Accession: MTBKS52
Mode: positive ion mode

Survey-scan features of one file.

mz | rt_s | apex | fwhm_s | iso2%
417.216 | 832 | 9.4e1 | 19 | -
599.373 | 840 | 9.5e1 | 7 | -
337.259 | 844 | 1.1e2 | 5 | -
263.231 | 844 | 1.0e2 | 7 | -
263.227 | 845 | 9.7e1 | 6 | -
352.306 | 847 | 1.6e2 | 5 | -
352.302 | 847 | 1.5e2 | 5 | -
374.287 | 848 | 1.4e2 | 4 | -
280.225 | 849 | 3.6e2 | 3 | -
333.136 | 849 | 1.3e2 | 4 | -
261.213 | 849 | 1.3e2 | 5 | -
335.136 | 849 | 4.5e2 | 4 | 44
733.394 | 853 | 2.6e3 | 7 | 11
728.439 | 853 | 4.2e2 | 7 | 19
756.469 | 853 | 3.8e2 | 6 | -
497.280 | 853 | 2.3e2 | 5 | -
384.174 | 853 | 2.1e2 | 8 | -
739.372 | 853 | 1.7e2 | 4 | -
693.406 | 853 | 1.6e2 | 7 | -
271.084 | 853 | 1.6e2 | 22 | -
707.348 | 853 | 1.1e2 | 6 | -
811.468 | 853 | 9.9e1 | 5 | -
531.367 | 853 | 1.4e3 | 7 | 10
711.415 | 853 | 1.1e3 | 7 | 13
549.378 | 853 | 7.1e2 | 7 | 9
742.453 | 853 | 3.7e2 | 4 | 14
335.245 | 853 | 2.6e2 | 4 | -
1193.629 | 853 | 1.9e2 | 7 | -
740.380 | 853 | 1.6e2 | 4 | -
626.284 | 853 | 1.5e2 | 7 | -
740.865 | 853 | 1.1e2 | 4 | -
385.170 | 853 | 1.0e2 | 7 | -
627.294 | 853 | 1.0e2 | 6 | -
625.283 | 854 | 2.3e2 | 8 | -
1250.546 | 854 | 9.2e1 | 8 | -
467.244 | 856 | 1.0e2 | 6 | -
271.182 | 856 | 1.3e2 | 8 | -
1249.541 | 856 | 1.2e2 | 7 | -
625.783 | 857 | 1.4e2 | 5 | -
533.379 | 857 | 1.1e2 | 3 | -
